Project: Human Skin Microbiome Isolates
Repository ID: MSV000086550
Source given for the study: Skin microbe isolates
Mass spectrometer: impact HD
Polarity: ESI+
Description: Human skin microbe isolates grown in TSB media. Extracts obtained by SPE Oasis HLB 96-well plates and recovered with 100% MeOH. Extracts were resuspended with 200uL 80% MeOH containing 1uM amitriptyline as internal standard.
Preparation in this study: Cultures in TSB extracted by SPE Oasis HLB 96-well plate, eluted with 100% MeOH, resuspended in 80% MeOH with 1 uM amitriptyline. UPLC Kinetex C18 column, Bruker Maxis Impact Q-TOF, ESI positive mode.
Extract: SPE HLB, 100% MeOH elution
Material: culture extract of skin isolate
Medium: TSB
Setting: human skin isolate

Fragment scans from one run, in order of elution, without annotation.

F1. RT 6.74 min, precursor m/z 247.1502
++++ (above 70% of base peak):
124.0574
++ (10-30%):
107.0271,120.0509,148.0594,154.0493
+ (below 10%):
121.0543,125.0598,165.0878,172.0876,189.0905

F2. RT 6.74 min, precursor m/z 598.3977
++++ (above 70% of base peak):
598.3967
+ (below 10%):
133.0573,283.2517,299.2402,312.3154,361.1820,362.1857,417.2462,473.3127,596.5947

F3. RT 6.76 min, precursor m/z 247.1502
++++ (above 70% of base peak):
124.0576
++ (10-30%):
120.0499,148.0623,154.0475
+ (below 10%):
98.0277,107.0283,125.0411,125.0600,165.0909,181.0778

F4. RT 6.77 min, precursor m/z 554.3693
++++ (above 70% of base peak):
554.3692
++ (10-30%):
326.1952,551.4993
+ (below 10%):
95.0516,229.1359,245.0942,327.1985,360.1840,551.6268,552.5101

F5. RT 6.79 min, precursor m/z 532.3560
++++ (above 70% of base peak):
532.3550
+++ (30-70%):
495.2957
++ (10-30%):
229.1362,361.1818,417.2471
+ (below 10%):
127.0565,155.0556,362.1904,473.3193,496.2970

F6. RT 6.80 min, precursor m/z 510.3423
++++ (above 70% of base peak):
510.3427
++ (10-30%):
256.2491,283.2506
+ (below 10%):
171.0412,171.1245,245.1025,284.2572,285.2249,311.2851,419.2001

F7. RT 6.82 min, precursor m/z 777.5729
++++ (above 70% of base peak):
777.5712
+ (below 10%):
194.9823,198.9508,603.5246,604.5443,607.5786

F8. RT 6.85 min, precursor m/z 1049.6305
++++ (above 70% of base peak):
1049.6304
+ (below 10%):
369.2520,387.2707,388.2676

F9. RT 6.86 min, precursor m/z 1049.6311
++++ (above 70% of base peak):
1049.6296
+ (below 10%):
369.2461,370.2596,387.2641,389.2710

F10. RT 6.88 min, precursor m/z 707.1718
++++ (above 70% of base peak):
707.1706
++ (10-30%):
357.0581
+ (below 10%):
223.0443,299.0509,355.0594,356.0577,359.0191,361.0165,369.2538,563.5001

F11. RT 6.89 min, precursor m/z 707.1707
++++ (above 70% of base peak):
707.1699
++ (10-30%):
355.0594,357.0594
+ (below 10%):
223.0446,299.0483,300.0498,301.0462,356.0606,361.0148,563.5024

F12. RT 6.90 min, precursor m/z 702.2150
++++ (above 70% of base peak):
355.0603
+++ (30-70%):
223.0446,284.9955,299.0482,356.0607,359.0183
++ (10-30%):
225.0249,357.0591,371.0917,429.0824

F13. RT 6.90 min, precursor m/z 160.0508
++++ (above 70% of base peak):
130.0364
++ (10-30%):
115.0227,132.0528,143.0463,160.0493
+ (below 10%):
103.0228,117.0267,131.0399,142.0395,144.0500

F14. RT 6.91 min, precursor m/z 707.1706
++++ (above 70% of base peak):
707.1706
++ (10-30%):
355.0610,357.0579
+ (below 10%):
223.0446,284.9937,299.0502,300.0504,301.0462,356.0598,361.0190

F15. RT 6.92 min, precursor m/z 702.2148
++++ (above 70% of base peak):
355.0607
+++ (30-70%):
223.0446,284.9951,299.0493,356.0603,359.0207
++ (10-30%):
225.0236,357.0575,371.0915,429.0811

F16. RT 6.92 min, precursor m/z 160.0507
++++ (above 70% of base peak):
130.0364
+++ (30-70%):
160.0509
++ (10-30%):
115.0233,117.0272,132.0520,143.0460
+ (below 10%):
120.0275,131.0407,142.0374,144.0500

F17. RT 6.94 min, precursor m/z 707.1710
++++ (above 70% of base peak):
707.1707
++ (10-30%):
223.0452,355.0584,357.0584,563.5031
+ (below 10%):
284.9983,299.0484,301.0463,356.0607,361.0142

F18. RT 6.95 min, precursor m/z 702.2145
++++ (above 70% of base peak):
355.0602
+++ (30-70%):
223.0460,299.0489,356.0606,359.0193
++ (10-30%):
194.9808,225.0243,284.9955,369.2541,371.0919

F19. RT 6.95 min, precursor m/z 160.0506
++++ (above 70% of base peak):
130.0361
++ (10-30%):
115.0229,117.0267,132.0531,143.0454,160.0509
+ (below 10%):
120.0240,131.0423,142.0397,158.0343

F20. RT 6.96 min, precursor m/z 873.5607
++++ (above 70% of base peak):
873.5591
+ (below 10%):
194.9786,617.3148,645.3480,871.5850

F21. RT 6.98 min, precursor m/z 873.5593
++++ (above 70% of base peak):
873.5576
+ (below 10%):
145.0225,194.9854,617.3102,631.3270,645.3474,659.3474,711.4993,871.5507

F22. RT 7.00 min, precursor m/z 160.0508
++++ (above 70% of base peak):
130.0365
++ (10-30%):
115.0225,117.0258,132.0530,143.0457,160.0506
+ (below 10%):
120.0243,131.0422,142.0384,158.0340

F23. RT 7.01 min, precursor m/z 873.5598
++++ (above 70% of base peak):
873.5578
+ (below 10%):
194.9838,617.3072,631.3257,703.2978

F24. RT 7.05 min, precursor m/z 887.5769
++++ (above 70% of base peak):
887.5758
+ (below 10%):
194.9789,370.2612,383.2194,387.2619,885.5573

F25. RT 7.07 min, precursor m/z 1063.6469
++++ (above 70% of base peak):
1063.6455
+ (below 10%):
145.0232,369.2543,383.2638,387.2723,887.5839,888.5816,889.5821,1061.6215

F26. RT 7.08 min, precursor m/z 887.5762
++++ (above 70% of base peak):
887.5760
+ (below 10%):
885.5574

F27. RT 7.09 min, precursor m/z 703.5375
++++ (above 70% of base peak):
369.2551
+++ (30-70%):
145.0225,387.2650
++ (10-30%):
108.9965,123.0873,127.0093,207.1907,225.2028,299.2434,370.2581

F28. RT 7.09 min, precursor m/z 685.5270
++++ (above 70% of base peak):
299.2455,369.2545
++ (10-30%):
95.0517,108.9959,123.0873,127.0093,207.1902,300.2481,327.2409,370.2592

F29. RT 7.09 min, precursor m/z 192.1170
++++ (above 70% of base peak):
105.0381
++ (10-30%):
103.0227,107.0189,135.0154
+ (below 10%):
76.9990,79.0180,91.0210,106.0402

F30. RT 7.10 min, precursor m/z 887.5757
++++ (above 70% of base peak):
887.5756
+ (below 10%):
369.2542,370.2572,885.5659
